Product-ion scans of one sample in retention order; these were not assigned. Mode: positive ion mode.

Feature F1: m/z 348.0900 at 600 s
251.2106 | 100;
251.8622 | 87;
269.2108 | 5;
297.0029 | 74;
315.1389 | 33;
329.1193 | 33

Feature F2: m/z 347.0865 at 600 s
267.1295 | 4;
269.1572 | 14;
315.1302 | 98;
329.1800 | 100

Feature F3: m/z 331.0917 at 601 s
183.1381 | 8;
193.0989 | 11;
198.1293 | 6;
209.1248 | 14;
210.1404 | 13;
211.1335 | 19;
226.1377 | 13;
237.1383 | 18;
238.1649 | 20;
242.1464 | 13;
252.1663 | 9;
253.1443 | 40;
254.1734 | 31;
255.1641 | 37;
256.1740 | 17;
267.1686 | 7;
268.1860 | 10;
269.2135 | 18;
270.1555 | 100;
271.1698 | 6;
284.2102 | 6;
287.1570 | 8

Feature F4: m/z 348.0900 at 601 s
251.1410 | 43;
251.7632 | 66;
297.3669 | 100;
298.2083 | 7;
315.1604 | 15;
329.1839 | 15

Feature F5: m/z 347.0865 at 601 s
297.3525 | 100;
315.1294 | 11;
329.1018 | 11

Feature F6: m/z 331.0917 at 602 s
183.1330 | 7;
193.1259 | 10;
194.1155 | 5;
198.1343 | 6;
209.1142 | 15;
210.1388 | 14;
211.1403 | 20;
226.1623 | 13;
237.1419 | 15;
238.1341 | 19;
242.1906 | 13;
252.2034 | 10;
253.1637 | 41;
254.1483 | 30;
255.1397 | 40;
256.1720 | 16;
267.1795 | 7;
268.1942 | 9;
269.1891 | 19;
270.1478 | 100;
271.1074 | 6;
287.1763 | 8

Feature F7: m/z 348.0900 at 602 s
251.9792 | 100;
269.2643 | 6;
298.2684 | 12;
315.2032 | 42;
316.1941 | 6;
329.2008 | 43;
330.2022 | 5

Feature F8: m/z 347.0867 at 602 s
297.3643 | 100;
315.1046 | 12;
329.1568 | 12

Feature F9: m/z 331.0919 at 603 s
183.1414 | 8;
193.0953 | 8;
194.1308 | 6;
198.1055 | 7;
209.1418 | 13;
210.1230 | 13;
211.1458 | 19;
226.1602 | 13;
227.1251 | 6;
237.1522 | 17;
238.1611 | 19;
242.1509 | 14;
252.1924 | 9;
253.1864 | 40;
254.1727 | 30;
255.1634 | 38;
256.1705 | 14;
267.1540 | 6;
268.2093 | 9;
269.1979 | 18;
270.1562 | 100;
287.2026 | 8

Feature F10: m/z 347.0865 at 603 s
297.3575 | 100;
315.1612 | 10;
329.1482 | 11

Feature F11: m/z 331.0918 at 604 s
183.1381 | 7;
193.1062 | 10;
194.0881 | 5;
198.1280 | 7;
209.1083 | 12;
210.1259 | 13;
211.1159 | 20;
226.1377 | 13;
227.1064 | 5;
237.1241 | 17;
238.1444 | 19;
242.1639 | 14;
252.1887 | 9;
253.1774 | 37;
254.1659 | 29;
255.1624 | 38;
256.1681 | 15;
267.1662 | 6;
268.2169 | 10;
269.1907 | 17;
270.1521 | 100;
287.1836 | 8

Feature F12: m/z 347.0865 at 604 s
297.3629 | 100;
315.1291 | 10;
329.1822 | 11

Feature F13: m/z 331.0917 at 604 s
183.1134 | 8;
193.0945 | 9;
194.1058 | 6;
209.1144 | 12;
210.1032 | 13;
211.1185 | 18;
226.1292 | 13;
237.1121 | 16;
238.1401 | 19;
242.1562 | 14;
252.1608 | 9;
253.1506 | 38;
254.1539 | 28;
255.1454 | 36;
256.1586 | 15;
267.1425 | 7;
268.1891 | 10;
269.1596 | 20;
270.1384 | 100;
271.1328 | 6;
284.1605 | 5;
287.1761 | 9

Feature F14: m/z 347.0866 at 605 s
267.1844 | 5;
269.1849 | 13;
303.1085 | 4;
315.1494 | 94;
329.1216 | 100;
329.7391 | 5

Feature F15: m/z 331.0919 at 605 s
183.1392 | 8;
193.1105 | 9;
194.1201 | 6;
196.0978 | 5;
198.1166 | 6;
209.1255 | 13;
210.1610 | 14;
211.1423 | 18;
226.1556 | 13;
237.1554 | 18;
238.1646 | 19;
242.1738 | 14;
252.1978 | 10;
253.1753 | 43;
254.1823 | 30;
255.1697 | 40;
256.1794 | 15;
267.1930 | 8;
268.2036 | 10;
269.2026 | 17;
270.1489 | 100;
287.1986 | 8

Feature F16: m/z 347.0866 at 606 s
297.3664 | 100;
315.1412 | 11;
329.1555 | 12

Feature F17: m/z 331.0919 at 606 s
183.1117 | 8;
193.1049 | 9;
194.0871 | 6;
198.1164 | 7;
209.0843 | 14;
210.0911 | 13;
211.0994 | 19;
226.1399 | 13;
237.1227 | 18;
238.1035 | 19;
242.1204 | 14;
252.1720 | 8;
253.1369 | 41;
254.1340 | 31;
255.1423 | 40;
256.1558 | 15;
267.1651 | 7;
268.1406 | 10;
269.1644 | 16;
270.1237 | 100;
271.1124 | 5;
287.1792 | 10

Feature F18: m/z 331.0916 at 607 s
183.1229 | 8;
193.0860 | 8;
198.1116 | 6;
209.0984 | 13;
210.1056 | 13;
211.1096 | 19;
226.1344 | 11;
227.1298 | 5;
237.1098 | 18;
238.1071 | 19;
242.1433 | 13;
252.1858 | 9;
253.1791 | 39;
254.1681 | 27;
255.1530 | 35;
256.1373 | 15;
267.1521 | 6;
268.1914 | 9;
269.1660 | 18;
270.1526 | 100;
271.1356 | 10;
287.1426 | 9

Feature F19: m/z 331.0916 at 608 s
183.1146 | 8;
193.0818 | 10;
194.0983 | 6;
198.0869 | 6;
209.1086 | 14;
210.1044 | 15;
211.0985 | 20;
226.1182 | 14;
237.0961 | 19;
238.1418 | 20;
242.1526 | 15;
252.1639 | 10;
253.1430 | 45;
254.1569 | 33;
255.1520 | 43;
256.1768 | 16;
267.1375 | 6;
268.1646 | 10;
269.1508 | 19;
270.1385 | 100;
271.1653 | 10;
287.1773 | 10

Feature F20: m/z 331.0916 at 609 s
183.1298 | 7;
193.1036 | 10;
194.0948 | 6;
198.1148 | 7;
209.0945 | 14;
210.0699 | 14;
211.0894 | 20;
226.1078 | 12;
237.0868 | 18;
238.1173 | 20;
242.1216 | 13;
252.1608 | 9;
253.1269 | 38;
254.1388 | 32;
255.1108 | 41;
256.1428 | 17;
267.1566 | 6;
268.1422 | 10;
269.2087 | 18;
270.1288 | 100;
271.1184 | 11;
287.1797 | 10

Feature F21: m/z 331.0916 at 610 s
183.0997 | 8;
193.0511 | 10;
198.0633 | 7;
209.0809 | 13;
210.0981 | 12;
211.0909 | 18;
226.1081 | 13;
227.0891 | 7;
237.0954 | 17;
238.0861 | 18;
242.1181 | 13;
252.1477 | 9;
253.1207 | 39;
254.1362 | 32;
255.1068 | 37;
256.1518 | 15;
267.1457 | 6;
268.1465 | 10;
269.1672 | 18;
270.1155 | 100;
271.1221 | 11;
287.1611 | 12

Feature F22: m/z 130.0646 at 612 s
74.0586 | 46;
84.0636 | 100;
85.0658 | 10;
87.0734 | 35;
99.0408 | 9;
112.0515 | 31;
113.1376 | 12

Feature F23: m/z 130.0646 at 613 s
74.0810 | 33;
84.0668 | 100;
85.0592 | 10;
86.0662 | 11;
86.9892 | 25;
99.0699 | 9;
102.1264 | 35;
113.1463 | 11

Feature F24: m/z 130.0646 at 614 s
84.0822 | 100;
85.0829 | 9;
86.1096 | 10;
86.9879 | 26;
99.1238 | 15;
102.1080 | 35;
103.0183 | 10;
113.1105 | 13

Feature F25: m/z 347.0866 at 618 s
259.0949 | 4;
267.1790 | 5;
269.1770 | 13;
296.1942 | 14;
302.1620 | 7;
303.1128 | 22;
315.1797 | 93;
329.2035 | 100

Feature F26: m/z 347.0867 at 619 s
267.1550 | 4;
269.2110 | 13;
302.1671 | 6;
303.1432 | 23;
315.1701 | 95;
329.2009 | 100

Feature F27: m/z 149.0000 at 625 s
107.0835 | 10;
117.0102 | 24;
121.0387 | 100;
131.1477 | 5

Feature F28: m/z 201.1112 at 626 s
111.0957 | 27;
129.0799 | 91;
147.1118 | 7;
155.0751 | 5;
159.1659 | 4;
169.0788 | 7;
173.1186 | 9;
183.1043 | 100

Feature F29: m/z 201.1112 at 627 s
111.1223 | 23;
129.0943 | 83;
147.1128 | 7;
169.1199 | 6;
173.0822 | 5;
183.1199 | 100

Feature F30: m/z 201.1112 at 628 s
111.1252 | 25;
129.0684 | 83;
147.0284 | 7;
159.1782 | 6;
169.0695 | 6;
173.1345 | 8;
183.1028 | 100

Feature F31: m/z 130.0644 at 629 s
85.0584 | 39;
86.0506 | 50;
86.9910 | 100;
95.1037 | 5;
101.0854 | 7;
112.1012 | 89

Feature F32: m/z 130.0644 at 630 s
84.1070 | 100;
85.0864 | 5;
86.0200 | 17;
87.0742 | 29;
88.1113 | 10

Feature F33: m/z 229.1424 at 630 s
83.1122 | 5;
129.1002 | 36;
141.0666 | 4;
147.0679 | 44;
193.1250 | 12;
197.1417 | 7;
211.1487 | 100;
212.2154 | 5

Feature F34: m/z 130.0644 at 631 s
74.0421 | 13;
84.0428 | 100;
85.0402 | 6;
86.0124 | 13;
87.0068 | 28;
88.1115 | 16;
98.0223 | 7;
112.0865 | 15;
113.1334 | 13

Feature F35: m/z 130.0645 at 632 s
84.0702 | 100;
85.0535 | 10;
86.0484 | 10;
87.0598 | 25;
112.0910 | 19;
113.1371 | 15

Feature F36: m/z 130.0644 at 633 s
84.0387 | 100;
85.0233 | 8;
86.0208 | 15;
86.9852 | 31;
88.1061 | 10;
98.0330 | 9;
99.0949 | 9;
112.1034 | 19

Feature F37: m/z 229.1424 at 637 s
129.1034 | 36;
147.0298 | 43;
193.1716 | 10;
197.0654 | 6;
211.1549 | 100

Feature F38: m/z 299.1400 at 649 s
198.1665 | 5;
211.1638 | 4;
212.1641 | 6;
225.1865 | 5;
226.1924 | 10;
238.2346 | 7;
239.2090 | 14;
240.2215 | 18;
253.2440 | 6;
254.2305 | 16;
255.2607 | 12;
256.2295 | 6;
257.2619 | 13;
271.2513 | 100;
272.2248 | 5;
281.2369 | 8;
282.2053 | 15;
284.2154 | 25

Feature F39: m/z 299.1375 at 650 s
198.1668 | 7;
211.2208 | 5;
212.1986 | 6;
225.2335 | 6;
226.1909 | 10;
238.2279 | 8;
239.2369 | 16;
240.2330 | 19;
253.2859 | 6;
254.2416 | 16;
255.2583 | 14;
256.2351 | 7;
257.2479 | 15;
269.2574 | 4;
271.2698 | 100;
272.2723 | 7;
281.2730 | 7;
282.2524 | 15;
284.2417 | 28

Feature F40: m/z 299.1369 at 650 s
198.1385 | 6;
211.1321 | 5;
212.1622 | 8;
225.1576 | 7;
226.1718 | 12;
227.1508 | 6;
238.1596 | 6;
239.1936 | 17;
240.2018 | 24;
253.1960 | 5;
254.1822 | 15;
255.2188 | 16;
256.1945 | 7;
257.2054 | 16;
269.1585 | 4;
271.2310 | 100;
272.2446 | 12;
281.2124 | 8;
282.2094 | 16;
284.1923 | 27

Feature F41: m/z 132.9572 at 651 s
88.0311 | 9;
89.0141 | 100;
101.0339 | 83

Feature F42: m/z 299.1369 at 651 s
198.1360 | 7;
211.1708 | 5;
212.1669 | 8;
225.1622 | 7;
226.1650 | 12;
227.1972 | 5;
238.1952 | 7;
239.2205 | 19;
240.2009 | 23;
253.2314 | 4;
254.2094 | 16;
255.2446 | 16;
256.2322 | 9;
257.2225 | 17;
269.2419 | 4;
271.2419 | 100;
272.2061 | 13;
281.2880 | 9;
282.2480 | 15;
284.2218 | 28

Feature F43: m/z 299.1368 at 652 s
198.1101 | 6;
211.1240 | 5;
212.1164 | 7;
225.1455 | 8;
226.1344 | 13;
227.1340 | 6;
238.1655 | 8;
239.1457 | 18;
240.1537 | 21;
253.2034 | 7;
254.1741 | 15;
255.1979 | 17;
256.1741 | 9;
257.1916 | 19;
269.1885 | 5;
271.1918 | 100;
272.2019 | 14;
281.1778 | 10;
282.1731 | 16;
284.1747 | 30

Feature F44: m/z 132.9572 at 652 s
87.1112 | 10;
88.0663 | 6;
88.9721 | 83;
101.0244 | 62;
105.0988 | 100

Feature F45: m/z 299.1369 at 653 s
198.0734 | 6;
211.1115 | 5;
212.1437 | 6;
225.1688 | 6;
226.1574 | 13;
227.1418 | 6;
238.1574 | 6;
239.1539 | 18;
240.1562 | 21;
253.2078 | 5;
254.1752 | 16;
255.2106 | 16;
256.1883 | 8;
257.1789 | 18;
269.1753 | 5;
271.1938 | 100;
272.1841 | 11;
281.1833 | 9;
282.1549 | 16;
284.1900 | 27

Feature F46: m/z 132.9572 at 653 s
87.1138 | 12;
88.9653 | 72;
91.1178 | 5;
93.1025 | 5;
100.9823 | 58;
105.0965 | 100;
106.1413 | 4

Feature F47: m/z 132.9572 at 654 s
88.0573 | 9;
88.9892 | 80;
93.0639 | 5;
101.0138 | 56;
105.0836 | 100

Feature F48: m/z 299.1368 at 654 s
198.1285 | 5;
211.1652 | 5;
212.1782 | 7;
225.1581 | 6;
226.1596 | 14;
227.2173 | 6;
238.2097 | 8;
239.2149 | 20;
240.2182 | 23;
253.2133 | 4;
254.2258 | 16;
255.2559 | 16;
256.2351 | 8;
257.2453 | 19;
269.2213 | 5;
271.2583 | 100;
272.2377 | 11;
281.2447 | 8;
282.1842 | 16;
284.2350 | 26

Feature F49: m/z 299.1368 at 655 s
198.1136 | 6;
211.1438 | 5;
212.1463 | 7;
225.1443 | 8;
226.1577 | 12;
227.1667 | 6;
238.1777 | 8;
239.1712 | 18;
240.2034 | 25;
253.1948 | 6;
254.1822 | 16;
255.2305 | 19;
256.2301 | 8;
257.2054 | 16;
271.2251 | 100;
272.2169 | 13;
281.2328 | 11;
282.1826 | 16;
284.1967 | 27

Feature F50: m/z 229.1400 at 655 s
129.0305 | 38;
141.1528 | 6;
147.0655 | 48;
173.0850 | 5;
187.0887 | 7;
193.2059 | 13;
197.1500 | 10;
201.0891 | 7;
211.1120 | 100;
212.1516 | 5;
214.1227 | 8

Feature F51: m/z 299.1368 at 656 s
198.1683 | 6;
211.0835 | 5;
212.1310 | 8;
225.0909 | 5;
226.1233 | 14;
227.1392 | 6;
238.1273 | 6;
239.1261 | 17;
240.1593 | 23;
253.1695 | 5;
254.1762 | 15;
255.1926 | 16;
256.2017 | 7;
257.1860 | 18;
271.2253 | 100;
272.1682 | 12;
281.2050 | 11;
282.1578 | 14;
284.1609 | 26

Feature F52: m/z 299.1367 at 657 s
198.1579 | 5;
211.1768 | 4;
212.1848 | 8;
225.1797 | 7;
226.1927 | 12;
227.1925 | 6;
238.2474 | 8;
239.2143 | 18;
240.2177 | 21;
253.2537 | 6;
254.2132 | 15;
255.2643 | 15;
256.2324 | 7;
257.2348 | 17;
271.2496 | 100;
272.2799 | 12;
281.2845 | 10;
282.2493 | 17;
284.2210 | 26;
285.3455 | 4

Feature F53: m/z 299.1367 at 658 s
198.1032 | 6;
211.1131 | 6;
212.1315 | 6;
225.1192 | 8;
226.1420 | 12;
227.1446 | 6;
238.1683 | 6;
239.1518 | 19;
240.1695 | 22;
253.2125 | 6;
254.1759 | 17;
255.2323 | 16;
256.2128 | 7;
257.1652 | 16;
271.2201 | 100;
272.2014 | 12;
281.2217 | 11;
282.1934 | 16;
284.1795 | 26

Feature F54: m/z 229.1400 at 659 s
101.1241 | 4;
111.0613 | 9;
129.0618 | 39;
147.0336 | 46;
173.1344 | 4;
187.2028 | 5;
193.1573 | 12;
194.1817 | 4;
197.0659 | 7;
201.2232 | 6;
211.1035 | 100;
212.2051 | 7;
214.1230 | 6

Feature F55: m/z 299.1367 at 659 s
198.1012 | 7;
211.1252 | 5;
212.1293 | 7;
225.1341 | 6;
226.1230 | 12;
227.1510 | 5;
238.1724 | 7;
239.1577 | 19;
240.1722 | 19;
253.2091 | 6;
254.1807 | 17;
255.2108 | 18;
256.1853 | 9;
257.1872 | 17;
269.1494 | 5;
271.2039 | 100;
272.1959 | 12;
281.2184 | 12;
282.1533 | 15;
284.2022 | 29

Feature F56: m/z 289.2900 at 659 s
89.1187 | 27;
107.1463 | 100

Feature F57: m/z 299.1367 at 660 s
198.1459 | 5;
211.1803 | 5;
212.1884 | 7;
225.2120 | 7;
226.1768 | 13;
227.1955 | 5;
238.2323 | 7;
239.2064 | 18;
240.2158 | 23;
253.2459 | 5;
254.2367 | 15;
255.2771 | 17;
256.2376 | 8;
257.2475 | 19;
269.2121 | 5;
271.2416 | 100;
272.2390 | 11;
281.2862 | 11;
282.2662 | 17;
284.2392 | 27

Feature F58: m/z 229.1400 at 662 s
111.1328 | 6;
129.0775 | 31;
147.0845 | 41;
173.1279 | 5;
187.1939 | 6;
193.1436 | 11;
194.1955 | 6;
197.1779 | 7;
199.0650 | 6;
201.1322 | 9;
211.1717 | 100;
212.1738 | 10

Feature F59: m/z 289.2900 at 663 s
109.0537 | 6;
121.1396 | 16;
151.1662 | 8;
167.0196 | 5;
187.1788 | 20;
189.0423 | 5;
197.1116 | 26;
213.1204 | 20;
214.2525 | 8;
224.9877 | 28;
233.1653 | 9;
243.1595 | 26;
246.2068 | 4;
253.2986 | 23;
256.2294 | 5;
257.1257 | 31;
259.2137 | 11;
272.1911 | 100;
274.2155 | 8;
275.2180 | 8;
286.1368 | 6

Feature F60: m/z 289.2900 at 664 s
89.1198 | 5;
106.1337 | 100;
107.1161 | 14

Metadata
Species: Homo sapiens
Instrument: LTQ Orbitrap Velos (Thermo Scientific)
Preparation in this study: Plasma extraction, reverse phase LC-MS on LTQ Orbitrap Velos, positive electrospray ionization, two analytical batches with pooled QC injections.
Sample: material: maternal plasma
Study: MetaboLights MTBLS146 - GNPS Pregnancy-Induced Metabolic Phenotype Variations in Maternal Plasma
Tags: Homo sapiens
